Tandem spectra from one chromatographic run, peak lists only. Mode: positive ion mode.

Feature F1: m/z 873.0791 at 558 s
873.079: 999
871.573: 299
593.273: 182
533.255: 126
870.097: 109
849.576: 85
871.099: 68
870.604: 67
594.278: 54
850.080: 53
534.261: 46
87.043: 41
226.948: 41
592.268: 40
850.582: 31
158.964: 21
430.910: 20
460.220: 19

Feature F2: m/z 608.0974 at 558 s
186.121: 999
81.032: 880
590.747: 830
604.352: 728
371.233: 635
218.926: 550
505.331: 525
605.063: 525
554.368: 517
606.443: 517
226.956: 508
184.888: 491
447.301: 491
445.276: 449
496.844: 449
605.415: 449
401.939: 440
605.389: 440

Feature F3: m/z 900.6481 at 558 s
900.643: 999
872.572: 498
226.951: 442
873.085: 335
587.549: 253
898.944: 224
430.913: 211
158.964: 207
227.955: 207
613.412: 170
897.663: 170
117.092: 163
898.667: 160
389.247: 153
841.569: 153
563.375: 146
891.609: 141
850.084: 139

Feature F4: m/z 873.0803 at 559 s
873.081: 999
871.577: 205
593.277: 94
870.101: 86
850.079: 76
870.606: 75
849.581: 71
871.105: 66
533.255: 64
594.281: 53
87.046: 41
592.266: 33
226.952: 27
534.261: 26
850.577: 22
460.229: 18
821.051: 16
430.917: 13

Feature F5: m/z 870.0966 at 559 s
593.272: 999
849.577: 820
850.079: 712
533.256: 631
226.953: 505
594.279: 457
592.270: 437
850.580: 329
870.096: 329
460.226: 269
867.693: 256
87.044: 230
820.556: 228
534.256: 208
821.061: 208
867.624: 177
826.581: 157
827.572: 154

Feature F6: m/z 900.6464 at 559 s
900.649: 999
226.951: 359
897.681: 352
244.170: 279
873.085: 266
505.328: 246
158.963: 226
853.589: 208
872.595: 202
362.930: 184
117.089: 171
841.937: 166
899.145: 160
621.415: 153
498.903: 140
898.674: 122
878.613: 120
899.077: 120

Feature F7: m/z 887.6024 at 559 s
887.600: 999
226.950: 282
117.091: 118
764.851: 116
296.998: 98
679.462: 94
81.033: 90
218.920: 90
216.927: 86
352.801: 77
884.616: 77
883.720: 76
885.086: 76
884.753: 74
865.092: 69
447.809: 68
539.250: 68
795.543: 68

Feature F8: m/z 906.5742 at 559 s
903.128: 999
902.626: 881
903.631: 588
904.133: 229
872.578: 71
904.632: 66
873.079: 55
902.111: 38
873.585: 37
226.950: 33
902.981: 15
874.080: 14
902.859: 13
158.965: 11

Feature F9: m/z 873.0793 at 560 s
873.079: 999
871.577: 123
593.277: 98
870.097: 93
870.601: 92
849.580: 61
850.076: 61
533.256: 51
850.573: 38
226.955: 30
871.105: 30
534.258: 27
594.280: 25
851.084: 21
592.276: 19
87.044: 17
505.220: 13
595.286: 12

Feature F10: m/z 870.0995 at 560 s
849.570: 999
850.080: 823
593.274: 780
226.951: 504
533.253: 443
870.099: 436
850.582: 393
87.046: 384
867.700: 316
594.273: 290
460.225: 216
851.074: 188
443.332: 159
505.231: 131
592.264: 126
732.642: 118
362.927: 114
866.070: 110

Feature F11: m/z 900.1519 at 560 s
226.950: 999
900.146: 873
897.666: 476
175.132: 350
679.459: 333
362.928: 303
87.046: 294
505.335: 290
158.966: 285
447.288: 277
737.502: 273
313.198: 268
365.139: 255
873.062: 246
587.548: 229
898.626: 229
621.420: 221
390.262: 216

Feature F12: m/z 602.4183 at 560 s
226.949: 999
90.978: 697
599.403: 359
158.964: 355
600.071: 306
186.123: 294
294.938: 269
599.065: 265
599.690: 253
273.187: 236
117.091: 232
599.742: 224
292.884: 216
267.179: 192
409.271: 192
600.469: 184
437.276: 175
599.542: 171

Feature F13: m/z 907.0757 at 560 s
903.128: 999
903.629: 689
902.624: 437
904.125: 282
904.631: 99
872.572: 74
873.080: 66
873.585: 46
905.129: 38
226.951: 28
874.088: 20
902.534: 18
903.470: 16
904.005: 13
903.795: 13
904.052: 12
850.086: 12
430.920: 12

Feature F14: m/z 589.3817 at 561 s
587.548: 999
589.381: 379
216.923: 118
184.889: 116
586.497: 97
352.903: 70
320.867: 62
354.907: 55
80.951: 52
218.934: 51
226.947: 50
587.343: 50
472.538: 48
268.800: 47
242.890: 45
553.849: 45
298.972: 43
296.918: 41

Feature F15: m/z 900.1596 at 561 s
226.950: 999
621.423: 410
897.675: 325
872.565: 321
853.597: 277
158.968: 226
505.330: 220
216.923: 210
566.898: 207
487.335: 204
389.250: 197
896.720: 194
447.295: 191
613.398: 191
873.071: 191
99.079: 185
896.651: 185
737.512: 181

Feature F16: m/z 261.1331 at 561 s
261.130: 999
90.977: 131
161.093: 33
149.054: 28
160.125: 27
206.116: 25
164.131: 24
107.970: 20

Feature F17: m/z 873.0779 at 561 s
873.079: 999
871.575: 145
870.602: 86
871.101: 65
849.573: 64
870.101: 64
593.277: 62
850.078: 47
533.255: 43
226.953: 38
594.283: 32
850.575: 32
87.043: 20
595.285: 17
851.068: 16
592.249: 14
566.895: 14
203.125: 13

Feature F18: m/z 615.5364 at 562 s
615.535: 999
612.395: 385
226.950: 296
337.106: 193
613.518: 193
612.933: 190
613.447: 179
612.568: 137
611.925: 112
601.073: 109
613.340: 109
311.930: 100
333.300: 98
480.840: 95
612.742: 95
613.258: 95
589.400: 92
594.408: 92

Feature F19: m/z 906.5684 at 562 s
903.128: 999
902.625: 866
903.630: 558
904.127: 202
904.631: 100
872.582: 60
226.953: 41
873.077: 37
902.102: 26
902.981: 20
902.499: 17
873.579: 16
902.761: 14
903.341: 14
903.524: 13
874.082: 13
902.344: 13
902.809: 12

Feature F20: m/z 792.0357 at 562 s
792.033: 999
765.195: 233
226.948: 227
789.053: 166
765.537: 156
789.569: 133
756.500: 119
99.080: 117
788.538: 116
90.979: 91
488.876: 86
790.056: 79
764.872: 76
320.869: 66
401.254: 63
711.811: 63
725.596: 63
748.487: 63

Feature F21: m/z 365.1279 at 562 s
226.952: 999
90.977: 801
158.961: 267
363.248: 203
226.925: 146
241.046: 109
228.953: 106
163.000: 103
295.036: 79
127.074: 76
184.888: 76
182.897: 73
312.712: 73
101.070: 70
244.105: 70
187.996: 67
363.204: 67
363.156: 64

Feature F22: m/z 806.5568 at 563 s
806.555: 999
226.951: 358
158.964: 212
804.561: 174
783.520: 154
802.872: 151
498.899: 148
430.909: 147
804.616: 110
804.693: 101
786.017: 98
764.195: 95
803.601: 79
784.202: 77
790.937: 73
764.526: 70
802.205: 67
733.742: 62

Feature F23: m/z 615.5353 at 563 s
615.540: 999
226.953: 242
612.886: 136
612.391: 132
611.897: 120
612.568: 94
147.002: 83
333.280: 81
613.518: 75
107.971: 69
352.970: 69
244.947: 67
611.242: 67
612.240: 67
234.190: 65
613.947: 65
612.821: 63
373.075: 61

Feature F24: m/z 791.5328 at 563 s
791.537: 999
765.194: 200
764.864: 170
789.548: 123
765.852: 100
789.068: 78
764.538: 72
788.888: 68
788.532: 65
765.536: 61
757.009: 56
218.925: 50
226.960: 50
253.168: 49
488.780: 49
766.201: 48
184.889: 47
252.881: 44

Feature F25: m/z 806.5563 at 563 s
806.558: 999
226.953: 357
430.914: 162
783.530: 108
782.863: 80
802.602: 77
158.965: 76
804.560: 75
362.929: 71
786.549: 70
804.688: 65
251.169: 61
784.207: 61
802.879: 58
184.888: 57
545.368: 56
234.181: 55
783.875: 55

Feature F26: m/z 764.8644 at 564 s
764.862: 999
763.014: 118
762.517: 95
226.952: 92
762.876: 70
101.071: 56
763.220: 50
362.920: 37
158.962: 30
762.602: 30
763.340: 29
331.222: 27
273.171: 24
305.874: 22
200.953: 21
175.132: 20
727.478: 20
430.909: 19

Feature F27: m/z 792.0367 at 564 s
792.036: 999
768.540: 92
765.193: 76
789.566: 66
789.058: 65
226.951: 60
157.121: 59
769.035: 55
756.490: 53
322.218: 51
788.883: 45
756.985: 41
720.668: 40
789.641: 38
99.082: 38
200.951: 38
557.876: 32
764.847: 31

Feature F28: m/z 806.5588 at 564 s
806.560: 999
226.952: 262
804.582: 124
803.653: 71
498.902: 64
362.925: 61
802.535: 61
783.192: 56
802.624: 51
804.666: 48
87.044: 44
803.537: 44
158.964: 42
804.080: 42
782.866: 40
227.955: 39
430.913: 36
322.725: 35

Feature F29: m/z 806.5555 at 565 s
806.559: 999
226.952: 203
783.532: 118
498.900: 94
783.199: 82
782.866: 75
783.849: 70
764.524: 63
158.965: 61
150.127: 47
784.532: 46
566.898: 41
184.891: 40
284.817: 38
803.583: 35
764.844: 34
161.022: 33
522.383: 33

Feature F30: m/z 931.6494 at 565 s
931.646: 999
226.951: 302
929.656: 117
902.102: 114
337.105: 113
365.141: 75
929.582: 66
901.595: 65
929.189: 64
902.617: 62
615.531: 59
903.118: 51
903.623: 50
158.965: 44
430.912: 43
929.770: 42
617.532: 40
184.891: 39

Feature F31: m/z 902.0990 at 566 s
902.098: 999
899.631: 93
226.952: 88
879.099: 85
899.732: 72
878.592: 66
879.587: 59
900.132: 54
899.109: 46
87.043: 40
872.562: 36
337.105: 32
158.963: 30
899.265: 30
362.926: 28
487.354: 24
899.952: 24
764.525: 23

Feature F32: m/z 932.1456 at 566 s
932.145: 999
930.635: 282
226.950: 123
901.588: 113
902.625: 104
929.664: 98
902.103: 85
365.138: 77
930.145: 57
903.118: 56
362.925: 45
928.641: 44
903.623: 42
337.104: 40
864.583: 34
928.760: 34
929.149: 31
184.890: 30

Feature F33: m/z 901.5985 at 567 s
901.600: 999
899.623: 122
878.585: 68
899.117: 64
879.602: 54
879.091: 52
226.952: 41
898.938: 32
899.735: 27
899.270: 25
337.108: 25
566.892: 22
872.554: 21
873.088: 20
849.583: 18
158.964: 17
850.081: 17
87.045: 15

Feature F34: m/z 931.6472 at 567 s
931.647: 999
901.589: 104
226.951: 96
902.101: 64
337.105: 55
929.659: 51
430.911: 40
903.109: 37
902.606: 32
929.156: 29
929.612: 28
615.491: 26
158.963: 25
927.697: 24
445.276: 20
365.148: 19
904.041: 18
563.389: 17

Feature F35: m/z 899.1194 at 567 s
879.096: 999
878.594: 699
899.127: 624
879.597: 549
226.954: 488
895.566: 347
87.046: 258
842.253: 236
880.102: 230
430.917: 222
895.110: 178
343.200: 169
875.082: 166
850.576: 155
841.595: 153
827.060: 147
879.224: 139
624.853: 133

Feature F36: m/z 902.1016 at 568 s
902.102: 999
899.621: 98
879.100: 66
899.128: 60
879.597: 47
878.602: 45
900.125: 44
226.951: 44
87.045: 28
880.105: 22
899.282: 20
899.717: 20
880.599: 17
899.952: 17
855.603: 15
337.100: 14
850.583: 12
498.897: 11

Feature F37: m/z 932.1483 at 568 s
932.150: 999
930.643: 154
902.095: 152
901.597: 151
226.951: 135
902.608: 54
903.102: 46
337.103: 46
615.527: 40
216.923: 35
158.965: 34
530.840: 30
929.174: 27
366.134: 24
430.920: 22
930.409: 21
879.098: 20
901.448: 20

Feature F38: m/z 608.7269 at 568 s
608.732: 999
226.954: 249
605.446: 144
606.532: 137
592.542: 130
606.394: 107
266.265: 103
200.952: 98
81.031: 91
605.880: 84
552.517: 78
606.435: 75
268.856: 73
566.339: 73
204.132: 71
606.575: 71
165.175: 68
244.168: 66

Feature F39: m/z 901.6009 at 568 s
901.601: 999
899.124: 85
878.596: 82
899.623: 76
879.097: 57
879.598: 40
430.916: 21
226.952: 20
87.046: 20
899.731: 17
899.943: 15
899.283: 12
880.113: 11
362.926: 10
849.577: 10
898.941: 10
899.500: 9
841.570: 9

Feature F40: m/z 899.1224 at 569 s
879.105: 999
878.598: 913
899.128: 906
879.607: 649
87.046: 560
226.950: 361
337.109: 214
158.964: 182
856.134: 175
895.086: 173
896.615: 164
897.300: 145
880.101: 143
81.034: 132
850.072: 130
881.101: 130
849.569: 128
879.538: 121

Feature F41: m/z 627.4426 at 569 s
226.950: 999
186.129: 675
267.176: 508
158.967: 486
215.145: 464
624.628: 405
175.135: 400
607.812: 324
609.403: 292
625.920: 292
247.828: 281
625.392: 281
624.958: 275
505.337: 270
340.364: 265
352.811: 265
409.274: 265
445.273: 259

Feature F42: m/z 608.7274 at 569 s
608.728: 999
336.923: 130
226.954: 125
311.295: 111
606.420: 86
605.430: 83
87.045: 74
312.305: 71
593.398: 69
593.598: 66
337.111: 60
283.262: 52
472.908: 50
510.328: 48
605.385: 45
227.811: 44
531.839: 44
606.544: 44

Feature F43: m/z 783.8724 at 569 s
783.870: 999
226.954: 588
764.871: 432
764.193: 386
720.654: 374
764.532: 311
781.542: 191
765.197: 149
781.939: 141
781.499: 128
781.208: 124
781.679: 117
356.287: 105
780.626: 105
782.235: 101
780.522: 92
765.577: 90
767.520: 86

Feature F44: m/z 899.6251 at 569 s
899.625: 999
879.097: 961
878.601: 541
879.609: 479
226.952: 393
87.045: 265
880.099: 223
897.665: 211
895.610: 117
855.594: 96
587.552: 83
895.758: 81
158.964: 78
849.581: 76
341.193: 69
430.920: 69
485.309: 67
498.906: 65

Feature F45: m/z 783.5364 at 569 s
783.530: 999
764.534: 405
720.643: 340
781.537: 323
764.186: 247
764.856: 194
226.953: 164
781.646: 137
243.941: 131
779.523: 111
779.639: 108
781.882: 104
780.518: 102
87.045: 89
720.516: 84
148.938: 80
554.914: 80
714.637: 80

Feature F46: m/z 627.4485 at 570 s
226.953: 999
117.090: 537
158.966: 451
624.651: 446
247.831: 430
627.442: 424
218.921: 349
625.564: 333
625.629: 328
505.340: 301
337.083: 290
340.365: 279
576.348: 263
625.484: 263
272.696: 258
565.403: 252
216.922: 247
590.755: 247

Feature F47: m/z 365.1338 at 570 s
365.138: 999
226.953: 101
158.962: 84
90.977: 69
363.240: 14
243.103: 11
226.908: 11
184.894: 10
320.867: 10
252.312: 8
116.992: 6
333.381: 6
299.158: 5

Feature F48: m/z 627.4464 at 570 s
226.951: 999
621.420: 398
325.219: 394
158.966: 372
175.134: 364
186.125: 339
420.885: 339
216.921: 334
244.168: 334
247.831: 326
627.440: 326
625.407: 313
233.175: 305
621.772: 300
229.154: 284
117.093: 271
624.579: 271
331.230: 262

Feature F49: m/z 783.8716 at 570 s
783.866: 999
764.530: 197
226.955: 162
781.521: 147
781.206: 146
764.862: 132
720.640: 119
216.924: 114
158.965: 110
764.193: 105
780.553: 99
782.145: 99
87.047: 96
780.667: 84
362.931: 72
721.656: 62
728.597: 62
765.201: 61

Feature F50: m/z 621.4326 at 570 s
619.371: 999
619.087: 517
618.747: 479
117.094: 394
226.950: 270
618.071: 267
380.246: 241
467.814: 241
158.962: 197
340.363: 185
515.327: 182
573.376: 173
618.426: 167
302.212: 165
216.919: 159
184.894: 156
455.326: 144
286.016: 132

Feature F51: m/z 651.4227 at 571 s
337.106: 999
628.762: 771
629.093: 488
629.437: 389
338.111: 240
629.766: 195
648.441: 168
648.104: 142
648.791: 86
649.412: 74
184.889: 70
339.112: 70
630.081: 69
619.384: 66
649.101: 66
649.583: 61
636.677: 60
623.428: 56

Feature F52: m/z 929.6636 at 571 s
226.953: 999
901.599: 687
929.675: 631
337.108: 584
365.136: 528
563.383: 482
902.097: 436
265.965: 312
456.840: 276
720.657: 255
795.551: 251
927.775: 230
252.970: 209
679.471: 209
158.964: 205
912.630: 198
99.079: 181
352.799: 166

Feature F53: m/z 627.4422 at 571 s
99.081: 999
226.957: 868
90.976: 722
625.327: 615
216.925: 592
228.821: 561
117.093: 553
429.278: 553
228.804: 530
158.963: 522
286.867: 492
267.185: 484
247.830: 469
371.245: 461
248.171: 453
175.131: 446
563.378: 438
81.029: 430

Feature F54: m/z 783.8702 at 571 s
783.877: 999
720.656: 241
764.194: 202
764.541: 157
226.953: 134
764.498: 127
764.860: 123
781.898: 123
781.529: 92
158.966: 88
762.514: 74
763.515: 73
216.932: 72
781.604: 70
782.330: 69
247.834: 64
782.240: 64
765.178: 62

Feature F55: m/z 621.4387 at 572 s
619.368: 999
619.414: 584
618.748: 491
247.834: 353
619.073: 351
81.030: 306
619.750: 266
186.124: 260
117.090: 255
389.256: 239
617.914: 210
226.950: 181
447.288: 181
618.400: 162
90.977: 157
302.208: 146
225.160: 138
409.257: 135

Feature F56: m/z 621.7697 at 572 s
619.362: 999
618.737: 395
619.082: 281
438.790: 180
619.753: 174
247.827: 168
186.125: 164
216.923: 164
409.266: 164
158.965: 153
273.180: 141
438.297: 124
467.314: 122
380.247: 115
447.293: 115
311.309: 109
389.245: 105
496.324: 101

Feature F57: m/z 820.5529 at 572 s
820.556: 999
226.953: 430
764.868: 241
399.315: 165
400.309: 153
764.188: 135
817.665: 128
158.963: 126
764.536: 113
816.572: 93
785.517: 88
818.588: 86
515.875: 72
798.554: 71
226.926: 67
430.896: 67
731.432: 66
424.376: 62

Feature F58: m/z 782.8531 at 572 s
782.856: 999
764.204: 177
226.952: 113
764.885: 113
779.537: 95
780.509: 92
87.045: 90
158.962: 83
779.486: 78
779.641: 76
628.768: 69
720.643: 69
90.977: 68
781.202: 68
764.529: 67
767.849: 67
776.689: 57
438.791: 56

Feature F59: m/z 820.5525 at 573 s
820.554: 999
226.948: 140
818.571: 127
797.558: 121
798.058: 101
818.074: 97
764.201: 96
583.888: 86
242.940: 75
764.540: 75
817.069: 71
764.851: 61
782.499: 61
816.634: 60
259.129: 58
789.858: 58
312.986: 57
768.558: 57

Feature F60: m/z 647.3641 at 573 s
337.107: 999
647.365: 852
628.760: 458
629.099: 282
629.435: 241
645.432: 101
570.039: 93
617.410: 92
251.049: 86
645.594: 84
135.104: 75
421.681: 75
577.522: 75
609.878: 75
618.410: 73
617.917: 67
631.975: 63
644.122: 63

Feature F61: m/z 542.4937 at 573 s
542.498: 999
156.139: 799
128.106: 709
200.953: 277
540.527: 249
135.002: 194
283.280: 187
174.146: 166
300.285: 166
129.111: 145
282.282: 145
404.913: 135
436.953: 135
226.949: 131
90.977: 121
242.938: 121
256.259: 121
473.821: 114

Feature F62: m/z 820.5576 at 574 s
820.556: 999
226.953: 157
158.962: 85
399.314: 85
818.080: 84
818.576: 83
816.559: 73
99.078: 55
764.524: 55
768.540: 53
764.846: 49
157.122: 46
799.058: 44
252.877: 42
806.722: 42
817.547: 42
706.216: 42
749.597: 39

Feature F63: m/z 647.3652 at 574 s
647.366: 999
337.104: 780
628.764: 394
629.092: 311
629.436: 170
226.952: 160
643.462: 83
172.070: 79
311.925: 79
644.435: 77
243.938: 72
149.135: 69
218.943: 69
428.887: 69
90.977: 67
437.198: 60
264.271: 58
530.912: 58

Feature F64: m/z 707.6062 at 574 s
707.612: 999
365.136: 588
705.597: 515
704.975: 370
704.474: 343
705.801: 289
705.461: 226
362.930: 193
336.928: 172
670.439: 156
200.954: 138
216.929: 130
337.100: 112
227.205: 109
415.938: 109
705.122: 101
472.894: 96
704.642: 96

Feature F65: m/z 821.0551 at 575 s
821.054: 999
226.950: 77
764.190: 76
786.026: 69
818.525: 61
818.080: 58
688.624: 56
798.056: 44
785.510: 42
817.615: 41
797.543: 39
515.895: 37
818.584: 37
765.536: 35
399.307: 34
819.064: 34
764.578: 30
216.923: 30

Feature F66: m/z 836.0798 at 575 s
836.083: 999
226.951: 478
566.889: 181
430.909: 180
362.922: 168
158.962: 127
498.907: 121
833.669: 113
702.859: 95
579.403: 83
782.848: 80
834.550: 79
634.876: 77
832.573: 74
233.173: 73
101.095: 70
244.165: 59
352.896: 59

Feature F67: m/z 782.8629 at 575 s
782.857: 999
781.206: 284
226.954: 219
779.529: 149
764.852: 140
779.650: 133
764.525: 128
394.249: 124
780.505: 98
235.163: 94
87.046: 84
81.031: 79
720.643: 79
229.138: 76
765.529: 76
779.458: 76
660.478: 73
773.333: 71

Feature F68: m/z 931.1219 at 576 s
931.123: 999
226.953: 101
928.651: 90
907.624: 89
928.147: 84
929.164: 84
908.624: 63
908.114: 50
87.045: 45
879.111: 39
929.297: 37
902.109: 36
447.313: 34
337.108: 30
430.919: 29
158.965: 27
679.459: 26
184.888: 25

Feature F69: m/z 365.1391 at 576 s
365.136: 999
158.964: 136
90.977: 124
226.953: 117
363.248: 24
184.895: 18
363.193: 16
363.175: 13
231.066: 7
363.133: 6
184.865: 6
352.227: 6
159.962: 5
362.245: 5
320.865: 5
363.383: 5

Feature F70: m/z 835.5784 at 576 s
835.580: 999
226.953: 430
362.925: 147
430.909: 135
498.902: 106
783.871: 101
783.530: 95
294.936: 88
784.201: 70
783.199: 68
566.902: 62
158.969: 58
782.838: 58
814.569: 55
813.273: 54
233.180: 52
364.236: 49
90.982: 46

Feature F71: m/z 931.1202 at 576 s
931.122: 999
928.133: 78
928.643: 68
907.617: 62
908.120: 56
929.159: 34
908.616: 24
226.954: 24
909.112: 15
901.583: 14
531.321: 14
927.714: 14
362.925: 13
447.294: 13
795.542: 13
99.080: 12
563.368: 12
216.923: 12

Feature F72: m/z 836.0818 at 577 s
836.078: 999
226.951: 316
430.910: 88
158.966: 86
175.134: 76
362.923: 76
783.534: 69
833.665: 69
757.531: 62
117.090: 59
554.366: 46
498.889: 45
833.107: 45
466.819: 41
679.456: 40
530.837: 37
783.192: 37
344.902: 34

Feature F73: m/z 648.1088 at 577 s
648.107: 999
337.105: 699
628.759: 212
629.427: 192
226.953: 142
646.435: 130
629.096: 126
338.110: 98
186.127: 71
158.964: 46
243.946: 46
646.563: 43
90.976: 39
391.212: 39
644.550: 38
628.953: 37
454.853: 36
217.090: 34

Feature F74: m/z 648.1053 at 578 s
648.107: 999
337.104: 394
338.108: 110
247.825: 56
629.419: 45
628.767: 42
186.125: 42
226.952: 40
81.034: 39
487.315: 39
628.065: 38
629.763: 38
438.309: 36
646.423: 34
445.221: 33
645.406: 33
628.466: 30
633.854: 30

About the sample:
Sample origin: Homo sapiens
Instrument: maXis
Material: feces
Dataset: Danone fermentation study
